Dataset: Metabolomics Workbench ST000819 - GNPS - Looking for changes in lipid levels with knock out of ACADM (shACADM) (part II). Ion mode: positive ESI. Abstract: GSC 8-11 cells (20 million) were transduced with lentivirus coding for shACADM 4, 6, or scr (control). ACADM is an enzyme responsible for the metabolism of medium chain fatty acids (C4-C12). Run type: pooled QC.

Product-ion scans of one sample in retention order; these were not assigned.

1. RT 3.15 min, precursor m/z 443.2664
VS [over 60%]: 323.2249
S [25 to 60%]: 309.2095,383.2459,443.2648
W [up to 5%]: 341.2359

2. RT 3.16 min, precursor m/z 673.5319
VS [over 60%]: 329.2414,673.5323
M [5 to 25%]: 367.2819,389.2586
W [up to 5%]: 613.5101

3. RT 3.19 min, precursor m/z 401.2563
VS [over 60%]: 323.2240
S [25 to 60%]: 383.2336
M [5 to 25%]: 341.0887,343.1953,383.3174,384.3228,384.3643
W [up to 5%]: 59.0662,383.2495

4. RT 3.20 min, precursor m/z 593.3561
VS [over 60%]: 558.4563,576.4647
S [25 to 60%]: 279.2307,280.2384,363.1686,575.4542
M [5 to 25%]: 404.3631,419.2408,475.2972,540.4720

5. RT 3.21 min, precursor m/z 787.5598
VS [over 60%]: 443.2661,787.5549
S [25 to 60%]: 727.5386
M [5 to 25%]: 309.2084,383.2455,443.3492,653.4963,667.5192,727.4510
W [up to 5%]: 443.3074

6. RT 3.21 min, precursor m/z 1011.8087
VS [over 60%]: 667.5154,1011.8062
M [5 to 25%]: 727.5368
W [up to 5%]: 309.2080,951.5944,951.7704

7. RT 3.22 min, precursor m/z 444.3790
VS [over 60%]: 444.3784
S [25 to 60%]: 59.0641
M [5 to 25%]: 323.2233,324.2286,384.2496
W [up to 5%]: 310.2121

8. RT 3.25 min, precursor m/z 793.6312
VS [over 60%]: 408.3067,793.6229
S [25 to 60%]: 221.1745,250.1766
M [5 to 25%]: 220.1666,266.1716,362.3002,391.2860
W [up to 5%]: 689.4922,776.5916

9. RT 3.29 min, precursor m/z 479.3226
VS [over 60%]: 479.3241
S [25 to 60%]: 59.0637,88.1135
M [5 to 25%]: 89.1177,443.3710,461.3795
W [up to 5%]: 88.0765,415.3676,419.3629,443.2674

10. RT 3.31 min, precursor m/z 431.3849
VS [over 60%]: 59.0626,147.1128,165.0864,181.1606,228.1928,244.1936,385.3416,396.3539,413.3129,413.3560

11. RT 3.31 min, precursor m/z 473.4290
VS [over 60%]: 59.0623,88.1130,413.2624,473.4282
M [5 to 25%]: 88.0792
W [up to 5%]: 301.1444

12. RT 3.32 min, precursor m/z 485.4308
VS [over 60%]: 100.1149,324.2327,384.2519,432.3825,444.2558,450.4015,468.4083
S [25 to 60%]: 59.0632,323.2222,365.2105

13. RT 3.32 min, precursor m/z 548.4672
VS [over 60%]: 531.2726
S [25 to 60%]: 119.0861,531.4381,548.4625
M [5 to 25%]: 251.1991,263.1286,279.2291,397.1991
W [up to 5%]: 133.0654,307.1171

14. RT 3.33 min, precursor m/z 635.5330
VS [over 60%]: 635.5327
M [5 to 25%]: 59.0642,355.2168
W [up to 5%]: 337.2037,548.4031,562.4032,575.2599,577.3979,599.3780,600.5067

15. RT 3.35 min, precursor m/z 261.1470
VS [over 60%]: 98.9751
S [25 to 60%]: 99.9824,140.0030,159.0307,159.9996,201.0281
M [5 to 25%]: 141.0102,158.9987,183.0450,200.0578

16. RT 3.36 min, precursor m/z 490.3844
VS [over 60%]: 455.3335,490.3853
S [25 to 60%]: 100.1136
M [5 to 25%]: 217.1004,313.2711,432.3632,473.3454

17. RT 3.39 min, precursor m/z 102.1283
VS [over 60%]: 60.0482,102.1288
M [5 to 25%]: 58.0688,60.0842,74.0993
W [up to 5%]: 61.0688,84.0848

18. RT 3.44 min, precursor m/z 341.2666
VS [over 60%]: 117.0185,267.2715,341.2625
S [25 to 60%]: 59.0643,99.0091,123.1180,152.0622,228.0949,281.2560,306.2416

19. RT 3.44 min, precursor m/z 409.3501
VS [over 60%]: 409.3495
S [25 to 60%]: 149.0236,392.2888
M [5 to 25%]: 150.0261,167.0327,280.1634
W [up to 5%]: 71.0870,262.1413,279.1544,349.2447

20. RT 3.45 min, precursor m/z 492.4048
VS [over 60%]: 102.1284,475.2930,492.4034
S [25 to 60%]: 363.1718,419.2353
M [5 to 25%]: 101.1106,251.0450,307.1049,391.2777,457.3212

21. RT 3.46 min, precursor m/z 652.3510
VS [over 60%]: 652.3547
M [5 to 25%]: 88.1140
W [up to 5%]: 184.0756,262.1158,485.3615,592.1965,592.3932,599.5054,635.2706

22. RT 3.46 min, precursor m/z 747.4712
VS [over 60%]: 618.3167
S [25 to 60%]: 506.1912,562.2560,674.3796,729.5290,730.4417
M [5 to 25%]: 177.0905,184.0724,276.0965,729.5005

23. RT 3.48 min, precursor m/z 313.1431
VS [over 60%]: 91.0554,149.0226,313.1454
S [25 to 60%]: 205.0855
M [5 to 25%]: 59.0643,184.1037,278.2211,296.2319
W [up to 5%]: 239.0760

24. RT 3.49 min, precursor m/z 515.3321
VS [over 60%]: 515.3281
M [5 to 25%]: 453.3337,471.3417
W [up to 5%]: 229.1167,231.0997,318.3128,354.3426,455.3151,480.3706,497.4369

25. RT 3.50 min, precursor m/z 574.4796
VS [over 60%]: 557.4500
M [5 to 25%]: 277.2114,279.2294,455.3558,521.4307,539.4293,539.4489
W [up to 5%]: 302.2169,469.3597,473.3769

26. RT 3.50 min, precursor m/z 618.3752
VS [over 60%]: 618.3779
M [5 to 25%]: 88.1140
W [up to 5%]: 282.2519,295.2330,413.2656,531.2667,531.2876,601.3406,601.3907,601.4202

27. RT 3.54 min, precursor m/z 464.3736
VS [over 60%]: 464.3739
S [25 to 60%]: 74.0980,165.0901
M [5 to 25%]: 341.0163,429.0860,429.3709,447.0976
W [up to 5%]: 88.1130,446.3761,447.1263

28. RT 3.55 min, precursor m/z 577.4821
VS [over 60%]: 577.4790
S [25 to 60%]: 559.4680
M [5 to 25%]: 391.3560,541.4572
W [up to 5%]: 279.2303,405.3687,435.3440,523.4403,541.4822,560.4803

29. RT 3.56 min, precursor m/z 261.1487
VS [over 60%]: 98.9760
S [25 to 60%]: 99.9788,139.9990,141.0065,158.9935,159.0378,160.0019,160.0376,201.0609,244.1186

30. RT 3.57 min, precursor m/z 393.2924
VS [over 60%]: 393.2928
S [25 to 60%]: 149.0229,150.0257,151.0275
M [5 to 25%]: 168.0377,169.0374,281.1638
W [up to 5%]: 71.0871,167.0322,263.1561

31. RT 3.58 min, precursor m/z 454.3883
VS [over 60%]: 413.2654
M [5 to 25%]: 401.3409,419.3499,437.3600
W [up to 5%]: 279.2294

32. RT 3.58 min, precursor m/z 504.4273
VS [over 60%]: 428.3644,504.4225
S [25 to 60%]: 446.3723,469.3532
M [5 to 25%]: 313.2724,327.2896
W [up to 5%]: 59.0635,88.1135,165.0907,337.2140

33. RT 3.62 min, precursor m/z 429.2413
VS [over 60%]: 429.2392
M [5 to 25%]: 132.1391,165.0897,369.0130,412.3996
W [up to 5%]: 59.0624,383.3329,394.3715,394.3889,412.3643

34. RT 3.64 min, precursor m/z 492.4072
VS [over 60%]: 102.1280,475.2944,492.4014
S [25 to 60%]: 363.1714,419.2336
M [5 to 25%]: 101.1097,251.0453,307.1116,391.2798,457.3374

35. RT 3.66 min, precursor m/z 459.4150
VS [over 60%]: 59.0628
S [25 to 60%]: 213.1821,214.1837,324.2247,325.2300
M [5 to 25%]: 69.0459,141.0898,219.0980,323.2064,399.3090

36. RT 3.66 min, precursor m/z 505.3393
VS [over 60%]: 505.3376
M [5 to 25%]: 59.0634,193.0481,496.8717
W [up to 5%]: 88.1115,237.0692,328.2744,428.3667,429.3678,470.3529

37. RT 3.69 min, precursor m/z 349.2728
VS [over 60%]: 349.2686
W [up to 5%]: 207.1533,254.9029,286.8893,296.9158,307.1805,314.9068,331.9452,332.1953,332.2789

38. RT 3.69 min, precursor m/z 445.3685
VS [over 60%]: 445.3637
S [25 to 60%]: 167.0695
M [5 to 25%]: 83.0889,149.0547,427.3515
W [up to 5%]: 59.0645,203.1066,271.2029,417.1601,428.3717

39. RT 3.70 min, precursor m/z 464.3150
VS [over 60%]: 74.0980,447.2832
S [25 to 60%]: 423.3171,464.3145
M [5 to 25%]: 181.0260,428.3892,431.0912,446.3958,447.1017,447.3856

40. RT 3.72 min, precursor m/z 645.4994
VS [over 60%]: 645.4924
S [25 to 60%]: 184.0720
W [up to 5%]: 459.2864,460.2937,490.4633,560.3973,585.2452,585.3731,587.4230,628.4097

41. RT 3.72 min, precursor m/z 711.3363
VS [over 60%]: 711.3346
M [5 to 25%]: 59.0632,217.1145,321.1802,638.3126,649.1988,651.3223,651.4185
W [up to 5%]: 413.2833,651.1692

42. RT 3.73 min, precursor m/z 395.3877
VS [over 60%]: 395.3900
M [5 to 25%]: 59.0626,83.0892,97.1042,121.1015,137.1346,149.1337,363.3243,377.3347,378.3281

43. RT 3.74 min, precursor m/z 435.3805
VS [over 60%]: 435.3842
M [5 to 25%]: 59.0620,100.1096,400.3406,417.3880
W [up to 5%]: 133.1046,229.0012,239.1431,399.3736,418.1543

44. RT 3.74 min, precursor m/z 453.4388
VS [over 60%]: 453.4426
S [25 to 60%]: 59.0621,418.3783,435.3561,436.3871
M [5 to 25%]: 59.0686,240.1503,418.3528,435.4147,436.3340

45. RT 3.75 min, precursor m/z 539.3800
VS [over 60%]: 539.3854
M [5 to 25%]: 59.0623,372.2538,403.3137,479.2629,495.3084,521.4141
W [up to 5%]: 59.0769,413.2623,522.1137

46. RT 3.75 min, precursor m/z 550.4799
VS [over 60%]: 533.4503
S [25 to 60%]: 88.1133,515.4409,533.3314
M [5 to 25%]: 120.0878,453.3764,490.2226,490.3273,497.4395,515.4624

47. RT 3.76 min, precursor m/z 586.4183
VS [over 60%]: 586.4190
S [25 to 60%]: 527.3467
M [5 to 25%]: 569.3886
W [up to 5%]: 119.0824,281.2492,413.2565,551.4646,551.5038,569.3219,569.4841

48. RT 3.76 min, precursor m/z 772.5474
VS [over 60%]: 754.5379,772.5414
M [5 to 25%]: 184.0729

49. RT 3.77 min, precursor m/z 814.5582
VS [over 60%]: 814.5558
S [25 to 60%]: 796.5412
M [5 to 25%]: 184.0730,778.5338
W [up to 5%]: 644.4182

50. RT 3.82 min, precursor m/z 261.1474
VS [over 60%]: 98.9769
S [25 to 60%]: 99.9794,140.0021,141.0070,158.9992,159.0324,160.0354
M [5 to 25%]: 160.0048,201.0659,244.1368

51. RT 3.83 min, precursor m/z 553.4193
VS [over 60%]: 553.4213
M [5 to 25%]: 59.0637,493.3435
W [up to 5%]: 255.2297,310.3184,402.2632,489.4649,499.4598,517.4646,518.4507

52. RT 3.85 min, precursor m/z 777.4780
VS [over 60%]: 777.4796
S [25 to 60%]: 219.1740,524.2709,648.3275
M [5 to 25%]: 179.1050,468.2099,592.2654,686.3718,704.3848,742.4415

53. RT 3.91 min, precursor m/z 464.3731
VS [over 60%]: 74.0980,464.3734
M [5 to 25%]: 429.3689,446.3801,447.3452
W [up to 5%]: 343.0172,447.3926

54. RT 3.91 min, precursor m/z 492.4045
VS [over 60%]: 102.1278,492.4026
S [25 to 60%]: 363.1686,475.3007
M [5 to 25%]: 251.0469,307.1127,391.2903,419.2356
W [up to 5%]: 101.1128

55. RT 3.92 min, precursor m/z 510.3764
VS [over 60%]: 433.3301,510.3790
S [25 to 60%]: 459.3466
M [5 to 25%]: 153.0562,184.0747,317.2842,417.3318,431.3409,475.3468,475.4560

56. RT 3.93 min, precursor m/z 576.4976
VS [over 60%]: 279.2322,559.4698,576.4938
M [5 to 25%]: 541.4581
W [up to 5%]: 209.1540,447.3489,523.4517

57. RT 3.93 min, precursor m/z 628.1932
VS [over 60%]: 355.0696,371.1016,628.1931
S [25 to 60%]: 223.0633,445.1190
M [5 to 25%]: 266.9985,281.0518,341.0168,429.0905,593.1628

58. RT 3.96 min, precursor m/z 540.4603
VS [over 60%]: 540.4569
S [25 to 60%]: 102.1289
M [5 to 25%]: 505.4507,522.4629,523.4312
W [up to 5%]: 327.2146,341.1699,473.4065,496.3125,523.4611

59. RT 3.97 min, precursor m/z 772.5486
VS [over 60%]: 754.5325,772.5428
M [5 to 25%]: 184.0724

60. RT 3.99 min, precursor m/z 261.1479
VS [over 60%]: 98.9759
S [25 to 60%]: 141.0062,160.0356
M [5 to 25%]: 99.9811,140.0050,158.9952,159.0330,159.9973,201.0601,244.1240

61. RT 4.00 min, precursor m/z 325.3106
VS [over 60%]: 208.1689
S [25 to 60%]: 88.1144,180.1754,308.1836
M [5 to 25%]: 69.0729,95.0880,226.1759,289.2828,307.3033,308.2610

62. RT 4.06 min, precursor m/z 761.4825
VS [over 60%]: 219.1740,761.4826
M [5 to 25%]: 744.4555
W [up to 5%]: 179.1064,688.3930

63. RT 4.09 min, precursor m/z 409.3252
VS [over 60%]: 149.0232,392.2891,409.3294
S [25 to 60%]: 150.0266
M [5 to 25%]: 167.0331,168.0370,279.1628,280.1645
W [up to 5%]: 113.1333,391.2878

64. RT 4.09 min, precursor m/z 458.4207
VS [over 60%]: 88.1136,458.4200
M [5 to 25%]: 398.3031
W [up to 5%]: 88.0775,409.3328,441.3219

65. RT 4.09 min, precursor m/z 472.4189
VS [over 60%]: 472.4140
S [25 to 60%]: 59.0641,102.1293
M [5 to 25%]: 405.3708,409.4080,413.2640,423.3491,437.3661,437.3992,437.4202

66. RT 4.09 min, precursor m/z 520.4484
VS [over 60%]: 520.4460
M [5 to 25%]: 59.0635,88.1157,462.3954,503.2923,503.3181,503.3487
W [up to 5%]: 184.0819,348.3639,502.3161

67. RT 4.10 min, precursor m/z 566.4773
VS [over 60%]: 566.4763
S [25 to 60%]: 88.1136,369.3520
M [5 to 25%]: 479.3732

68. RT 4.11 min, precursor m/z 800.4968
VS [over 60%]: 782.5660
M [5 to 25%]: 184.0735

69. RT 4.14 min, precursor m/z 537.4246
VS [over 60%]: 537.4249
M [5 to 25%]: 59.0635,337.2064
W [up to 5%]: 281.0484,282.0478,375.2836,393.2892,416.0344,435.3015,477.3252

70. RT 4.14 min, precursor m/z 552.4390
VS [over 60%]: 552.4464
M [5 to 25%]: 184.0691,385.2722,489.4638,499.4571,517.4602,535.4651
W [up to 5%]: 74.0993,235.2122,394.2946

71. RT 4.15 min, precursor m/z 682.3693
VS [over 60%]: 665.3488
S [25 to 60%]: 641.2769,682.3734
M [5 to 25%]: 119.0851,133.0651,237.1640,307.1169,441.1866,531.2755,545.2478

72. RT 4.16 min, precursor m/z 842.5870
VS [over 60%]: 824.5717,842.5873
S [25 to 60%]: 806.5656
M [5 to 25%]: 184.0731,674.4333
W [up to 5%]: 452.3667

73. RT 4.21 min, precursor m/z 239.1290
VS [over 60%]: 163.0751
S [25 to 60%]: 105.0342
M [5 to 25%]: 59.0522,77.0447,110.1039,133.0857,170.0787,197.0892,197.1032,222.1528

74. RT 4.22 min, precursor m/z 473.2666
VS [over 60%]: 473.2633
M [5 to 25%]: 59.0637,413.2627
W [up to 5%]: 59.0847,353.2658,392.3964,414.2709,455.4048,456.3812,456.4090

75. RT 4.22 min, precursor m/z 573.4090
VS [over 60%]: 573.4081
M [5 to 25%]: 59.0632,321.2448,413.2674,469.3207,538.4907,555.4384,556.4084
W [up to 5%]: 301.2174,513.3115

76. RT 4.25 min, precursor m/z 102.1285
VS [over 60%]: 60.0481,102.1292
M [5 to 25%]: 58.0689,60.0843,74.0986
W [up to 5%]: 61.0689,72.0838,84.0841

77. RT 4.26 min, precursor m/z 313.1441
VS [over 60%]: 91.0553,149.0229
S [25 to 60%]: 313.1407
M [5 to 25%]: 170.0816,197.1311,205.0840,239.0735,296.2302
W [up to 5%]: 59.0618,278.2210

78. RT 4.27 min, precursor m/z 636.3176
VS [over 60%]: 619.2935
M [5 to 25%]: 589.2840,636.3248

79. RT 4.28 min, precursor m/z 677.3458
VS [over 60%]: 617.1763,677.3464
M [5 to 25%]: 59.0641,184.0728,579.5352,616.1721,617.3964,617.4372,617.4725,619.3900

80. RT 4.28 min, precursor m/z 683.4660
VS [over 60%]: 683.4596
S [25 to 60%]: 666.3494
M [5 to 25%]: 119.0846,133.0645,411.1807,413.2628,532.2790,546.2578,625.4182,642.2570

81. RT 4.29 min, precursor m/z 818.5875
VS [over 60%]: 818.5871
M [5 to 25%]: 184.0734,800.5786
W [up to 5%]: 635.4658,718.4752,745.4557,758.5738,759.4529

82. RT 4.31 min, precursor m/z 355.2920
VS [over 60%]: 355.2952
S [25 to 60%]: 59.0623,338.3404
M [5 to 25%]: 88.0797,88.1111,89.1219,101.1061,296.1748,324.3260,337.2255

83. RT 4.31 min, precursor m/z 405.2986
VS [over 60%]: 405.2995
S [25 to 60%]: 149.0228
M [5 to 25%]: 57.0712,71.0869,85.1044,261.1508,275.1660,279.1580
W [up to 5%]: 127.1460,293.1640

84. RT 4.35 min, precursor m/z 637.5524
VS [over 60%]: 637.5483
S [25 to 60%]: 620.2991
M [5 to 25%]: 59.0636,508.1685,525.1882,581.2297,581.2510
W [up to 5%]: 337.0258,564.2519,620.4361

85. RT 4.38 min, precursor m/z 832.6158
VS [over 60%]: 756.5505,774.5605,832.6101
M [5 to 25%]: 184.0721

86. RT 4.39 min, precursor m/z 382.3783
VS [over 60%]: 382.3782
S [25 to 60%]: 59.0635
M [5 to 25%]: 88.1134,307.2872,322.3125,324.3226,365.2604
W [up to 5%]: 297.2162,329.2473,365.3465

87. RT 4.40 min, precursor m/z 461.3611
VS [over 60%]: 443.3495,461.3648
S [25 to 60%]: 419.3514
M [5 to 25%]: 149.0580,177.0533,179.0690,425.3371
W [up to 5%]: 177.0834,233.1167,416.2161

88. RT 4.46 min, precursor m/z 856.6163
VS [over 60%]: 780.5522,798.5615
M [5 to 25%]: 184.0727,796.5305,838.5525

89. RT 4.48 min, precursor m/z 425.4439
VS [over 60%]: 88.1134
M [5 to 25%]: 88.0756,425.4437

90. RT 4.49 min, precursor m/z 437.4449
VS [over 60%]: 100.1130,392.2875
S [25 to 60%]: 149.0258,377.2961,419.3795,419.3957,420.3261
M [5 to 25%]: 88.1148,150.0240,377.3600

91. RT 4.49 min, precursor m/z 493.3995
VS [over 60%]: 223.0514,493.4043
M [5 to 25%]: 59.0651,102.1293,147.1179,159.0806,279.1149,287.0203,305.0320,476.2963

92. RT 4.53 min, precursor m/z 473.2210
VS [over 60%]: 417.1573
S [25 to 60%]: 473.2199
M [5 to 25%]: 147.0201,165.0308,305.0328,361.0951
W [up to 5%]: 147.1167,210.9905,229.0020

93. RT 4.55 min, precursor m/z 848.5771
VS [over 60%]: 830.5660,848.5740
M [5 to 25%]: 184.0725
W [up to 5%]: 665.5023,789.4985

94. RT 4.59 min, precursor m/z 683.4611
VS [over 60%]: 683.4611
M [5 to 25%]: 623.3151,624.4385
W [up to 5%]: 59.0638,500.4429,511.1893,567.2533,621.3155,622.3132,681.2838

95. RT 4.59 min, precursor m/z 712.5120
VS [over 60%]: 712.5118
M [5 to 25%]: 88.1141,621.3134,694.3620
W [up to 5%]: 89.1153,509.1959,621.2990,622.3151,694.3937,695.4560

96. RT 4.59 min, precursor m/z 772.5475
VS [over 60%]: 772.5466
M [5 to 25%]: 184.0722,754.5361
W [up to 5%]: 152.0694,152.1199,589.4813,609.3072,621.3145,712.3987,712.4224

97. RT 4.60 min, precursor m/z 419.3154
VS [over 60%]: 149.0232,419.3154
M [5 to 25%]: 57.0737,71.0875,85.1028,127.1486,167.0311,275.1639,293.1749,342.1822

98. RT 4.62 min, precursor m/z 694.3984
VS [over 60%]: 694.3951
M [5 to 25%]: 74.0987,579.5301
W [up to 5%]: 509.1766,621.3063

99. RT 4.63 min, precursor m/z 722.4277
VS [over 60%]: 621.3088,722.4200
S [25 to 60%]: 102.1287
M [5 to 25%]: 509.1839,565.2474

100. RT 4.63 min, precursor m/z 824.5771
VS [over 60%]: 806.5632,824.5728
M [5 to 25%]: 184.0723

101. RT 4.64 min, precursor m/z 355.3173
VS [over 60%]: 338.3421
M [5 to 25%]: 85.1025,149.1335,205.1959,267.2664,303.3073,321.3085,321.3232,337.3148,355.3177

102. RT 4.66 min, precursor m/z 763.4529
VS [over 60%]: 143.1549
S [25 to 60%]: 763.4536
M [5 to 25%]: 143.1172,703.2957
W [up to 5%]: 622.4841

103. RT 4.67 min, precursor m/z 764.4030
VS [over 60%]: 621.3077
M [5 to 25%]: 143.1535,509.1860,565.2466,663.3192
W [up to 5%]: 144.1557,704.3040

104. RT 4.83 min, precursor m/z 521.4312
VS [over 60%]: 521.4298
M [5 to 25%]: 59.0638
W [up to 5%]: 88.1132,102.1290,103.0852,445.3600,485.4261,503.4210,503.4478,504.3034

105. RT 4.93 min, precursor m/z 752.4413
VS [over 60%]: 752.4382
S [25 to 60%]: 132.1386
M [5 to 25%]: 184.0740
W [up to 5%]: 692.4078,734.5139

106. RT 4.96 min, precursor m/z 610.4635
VS [over 60%]: 431.3859,610.4655
M [5 to 25%]: 165.0906,355.0709,557.4762,575.4686,593.4188

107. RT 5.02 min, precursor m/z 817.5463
VS [over 60%]: 817.5436
S [25 to 60%]: 688.3911
M [5 to 25%]: 219.1735,470.2308,526.2920,576.2690,632.3303,744.4553,757.5519,800.5197

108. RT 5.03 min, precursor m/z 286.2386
VS [over 60%]: 269.2112
S [25 to 60%]: 251.2009,286.2377
M [5 to 25%]: 135.1169,223.2032,233.1913,269.1345,269.1731,269.2437,269.2578

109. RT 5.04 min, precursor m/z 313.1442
VS [over 60%]: 91.0546,149.0241
S [25 to 60%]: 205.0856,313.1445
M [5 to 25%]: 239.0684,278.2147,296.1847,296.2237
W [up to 5%]: 65.0369,121.0297

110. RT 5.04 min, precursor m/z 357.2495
VS [over 60%]: 357.2473
M [5 to 25%]: 162.9456,236.2344,264.2617,348.2416
W [up to 5%]: 59.0629,86.1040,118.9201,136.9310,184.0733

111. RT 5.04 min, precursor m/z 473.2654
VS [over 60%]: 473.2620
M [5 to 25%]: 59.0614,413.2628
W [up to 5%]: 59.0749,59.0819,88.1134,103.0908,390.2362

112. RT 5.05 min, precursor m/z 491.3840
VS [over 60%]: 491.3823
S [25 to 60%]: 59.0643
M [5 to 25%]: 100.1132,101.1068
W [up to 5%]: 314.2881,357.3039

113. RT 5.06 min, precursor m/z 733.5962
VS [over 60%]: 675.5405
S [25 to 60%]: 184.0723
M [5 to 25%]: 733.5933

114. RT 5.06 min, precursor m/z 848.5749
VS [over 60%]: 848.5725
M [5 to 25%]: 184.0719,665.5062,789.4962,830.5648
W [up to 5%]: 698.5290,788.4957

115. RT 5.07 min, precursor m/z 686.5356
VS [over 60%]: 675.5414
S [25 to 60%]: 638.4498
M [5 to 25%]: 184.0723,514.4594
W [up to 5%]: 474.4674

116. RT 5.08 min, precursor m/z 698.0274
VS [over 60%]: 638.4514
S [25 to 60%]: 514.4595,515.4633,639.4504,698.0220

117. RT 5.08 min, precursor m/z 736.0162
VS [over 60%]: 677.5535,736.0256
S [25 to 60%]: 698.5149
M [5 to 25%]: 184.0702,514.4490,639.4485,675.5671,697.5194,706.0069,714.4838

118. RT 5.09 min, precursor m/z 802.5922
VS [over 60%]: 784.5812,802.5914
M [5 to 25%]: 184.0726
